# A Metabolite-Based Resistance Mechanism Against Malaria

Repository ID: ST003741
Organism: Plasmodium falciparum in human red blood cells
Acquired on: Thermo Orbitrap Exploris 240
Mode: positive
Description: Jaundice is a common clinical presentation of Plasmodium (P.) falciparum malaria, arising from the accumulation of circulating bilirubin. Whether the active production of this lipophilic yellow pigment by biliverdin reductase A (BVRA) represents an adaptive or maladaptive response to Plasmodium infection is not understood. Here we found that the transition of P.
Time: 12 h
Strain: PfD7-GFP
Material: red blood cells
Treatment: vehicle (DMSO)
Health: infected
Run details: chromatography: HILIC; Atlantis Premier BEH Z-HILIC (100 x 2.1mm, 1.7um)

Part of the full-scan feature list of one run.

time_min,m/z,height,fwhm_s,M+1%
16.38,813.163,2.1e5,5,-
16.38,894.525,2.0e5,16,-
16.39,779.517,5.5e5,21,-
16.39,759.149,3.6e5,12,71
16.39,799.997,3.6e5,44,-
16.39,844.830,2.8e5,4,-
16.39,896.701,2.4e5,37,-
16.39,885.408,1.9e5,16,-
16.39,88.550,1.5e5,76,-
16.39,759.099,1.4e5,6,-
16.39,836.496,1.4e5,6,-
16.39,93.457,1.1e5,6,-
16.41,837.276,2.7e5,7,-
16.41,892.819,2.7e5,13,87
16.41,779.882,2.5e5,12,-
16.41,762.247,1.9e5,8,-
16.41,760.098,1.7e5,13,-
16.41,795.368,1.6e5,6,-
16.42,889.763,4.8e5,5,-
16.42,894.053,4.2e5,5,-
16.42,756.449,3.1e5,25,-
16.42,802.207,3.0e5,7,-
16.42,793.892,3.0e5,20,-
16.42,760.247,1.8e5,10,-
16.42,714.892,1.6e5,5,-
16.42,887.820,1.5e5,9,-
16.42,858.170,1.4e5,7,-
16.44,893.876,3.9e5,13,-
16.44,795.631,3.3e5,12,-
16.44,850.558,2.9e5,29,-
16.44,756.500,2.8e5,25,-
16.44,805.634,2.5e5,17,-
16.44,845.717,2.5e5,11,-
16.44,858.225,2.3e5,29,-
16.44,756.701,2.2e5,11,-
16.44,839.939,2.2e5,6,-
16.44,892.760,2.1e5,6,-
16.44,839.888,1.8e5,10,-
16.44,850.056,1.7e5,9,-
16.44,886.290,1.7e5,6,-
16.44,151.096,1.0e5,4,-
16.45,888.350,3.2e5,17,-
16.45,858.337,2.6e5,11,-
16.45,793.787,2.3e5,8,-
16.45,798.788,2.2e5,16,-
16.45,794.947,2.0e5,22,-
16.45,837.608,2.0e5,7,-
16.45,793.101,1.8e5,8,-
16.45,888.762,1.4e5,6,-
16.47,757.701,2.8e5,20,-
16.47,838.441,2.3e5,40,-
16.47,794.103,2.2e5,7,-
16.47,798.737,2.0e5,14,-
16.47,798.892,1.6e5,9,-
16.47,889.407,1.6e5,15,-
16.47,98.968,1.1e5,9,-
16.49,840.832,4.4e5,9,-
16.49,759.651,4.3e5,6,-
16.49,842.998,3.8e5,8,-
16.49,839.387,2.9e5,11,-
16.49,886.466,2.9e5,15,-
16.49,805.793,2.5e5,6,-
16.49,888.997,2.5e5,18,-
16.49,714.725,2.4e5,16,-
16.49,896.524,2.2e5,13,-
16.49,839.164,2.2e5,31,-
16.49,802.103,1.9e5,13,-
16.49,895.582,1.8e5,4,-
16.49,805.845,1.3e5,8,-
16.50,888.173,4.0e5,14,-
16.50,840.722,4.0e5,8,-
16.50,894.407,3.7e5,11,-
16.50,840.776,3.7e5,9,-
16.50,800.207,3.0e5,18,60
16.50,858.280,2.5e5,14,-
16.50,843.054,2.5e5,14,-
16.50,837.329,2.3e5,7,-
16.50,882.577,2.0e5,8,-
16.50,759.996,1.7e5,20,-
16.50,758.100,1.7e5,31,-
16.50,838.556,1.5e5,12,-
16.52,838.051,4.1e5,27,-
16.52,800.048,3.8e5,8,-
16.52,838.944,3.8e5,6,-
16.52,800.419,3.3e5,23,-
16.52,800.366,3.3e5,23,-
16.52,894.347,3.1e5,8,54
16.52,845.772,2.9e5,11,-
16.52,888.880,2.2e5,13,-
16.52,894.643,1.9e5,8,-
16.52,805.686,1.9e5,8,-
16.52,98.961,1.2e5,7,-
16.53,798.683,3.8e5,7,-
16.53,846.773,3.1e5,18,56
16.53,797.788,2.9e5,10,-
16.53,794.366,2.2e5,12,-
16.53,804.470,1.7e5,6,-
16.53,846.996,1.5e5,10,-
16.55,760.348,2.3e5,15,-
16.55,888.467,1.9e5,7,-
16.55,795.051,1.8e5,20,-
16.55,888.409,1.5e5,9,-
16.56,839.720,2.8e5,20,-
16.56,895.286,1.8e5,16,-
16.56,885.348,1.8e5,4,-
16.58,840.943,4.7e5,6,-
16.58,844.440,4.5e5,14,-
16.58,800.155,4.1e5,19,-
16.58,838.161,3.6e5,11,76
16.58,796.473,3.4e5,9,-
16.58,889.467,2.1e5,12,-
16.58,836.496,1.7e5,9,-
16.59,723.335,3.2e5,19,-
16.59,843.109,2.6e5,7,-
16.59,797.735,2.3e5,7,-
16.59,837.107,1.5e5,7,-
16.59,887.641,1.4e5,6,-
16.61,840.052,2.4e5,9,-
16.61,889.526,2.3e5,42,-
16.61,847.164,2.1e5,9,-
16.62,797.947,4.5e5,13,-
16.62,843.165,3.4e5,5,-
16.62,844.662,2.9e5,5,-
16.62,885.520,2.6e5,14,-
16.62,758.150,2.0e5,18,-
16.62,839.110,1.9e5,6,-
16.64,892.468,4.9e5,11,-
16.64,800.736,3.3e5,6,-
16.64,887.171,2.7e5,7,-
16.64,895.757,2.4e5,12,-
16.64,845.331,2.3e5,9,124
16.64,801.417,2.1e5,6,-
16.64,846.107,2.1e5,10,-
16.64,848.275,1.3e5,6,-
16.65,841.888,4.1e5,8,-
16.65,891.586,3.5e5,25,-
16.65,893.703,3.3e5,19,-
16.65,887.467,2.8e5,67,-
16.65,838.274,2.8e5,16,-
16.65,882.464,2.0e5,21,-
16.65,765.401,1.9e5,6,-
16.67,799.683,5.0e5,18,-
16.67,850.166,4.8e5,18,-
16.67,894.583,4.3e5,10,-
16.67,795.577,3.2e5,6,-
16.67,846.164,2.8e5,11,-
16.67,898.702,2.7e5,6,-
16.67,801.575,2.6e5,26,-
16.67,797.683,2.5e5,10,-
16.67,847.327,2.4e5,9,133
16.67,896.112,2.0e5,9,-
16.67,765.249,1.9e5,8,-
16.67,847.830,1.9e5,9,-
16.67,291.976,1.5e5,13,-
16.68,846.274,4.9e5,10,-
16.68,839.053,4.7e5,6,55
16.68,799.578,4.6e5,14,-
16.68,804.155,4.3e5,9,-
16.68,760.749,3.8e5,6,-
16.68,847.605,3.8e5,7,-
16.68,888.939,3.8e5,10,-
16.68,799.735,3.7e5,13,-
16.68,839.331,3.6e5,13,-
16.68,850.443,3.5e5,12,-
16.68,849.106,3.4e5,9,77
16.68,192.061,3.0e5,8,-
16.68,849.274,3.0e5,7,-
16.68,848.718,2.9e5,9,85
16.68,801.840,2.9e5,8,-
16.68,839.386,2.8e5,17,-
16.68,847.720,2.8e5,12,-
16.68,795.154,2.7e5,7,-
16.68,848.997,2.7e5,9,-
16.68,723.143,2.6e5,20,-
16.68,888.761,2.6e5,6,-
16.68,846.606,2.6e5,6,-
16.68,885.631,2.5e5,8,-
16.68,896.349,2.4e5,5,-
16.68,845.883,2.2e5,6,132
16.68,794.104,2.1e5,11,-
16.68,838.328,1.9e5,9,-
16.70,800.628,5.2e5,6,-
16.70,798.632,5.2e5,8,-
16.70,758.550,5.1e5,17,-
16.70,845.052,5.0e5,12,72
16.70,844.053,5.0e5,8,-
16.70,337.969,4.8e5,7,-
16.70,894.642,4.5e5,10,-
16.70,800.895,4.3e5,6,72
16.70,797.579,4.1e5,43,-
16.70,760.647,3.9e5,6,-
16.70,94.045,3.3e5,7,-
16.70,800.786,3.2e5,7,-
16.70,759.700,3.2e5,25,-
16.70,805.684,3.0e5,8,-
16.70,898.877,2.9e5,6,-
16.70,723.287,2.8e5,40,-
16.70,423.954,2.5e5,7,-
16.70,890.116,2.4e5,32,-
16.70,803.203,2.4e5,12,-
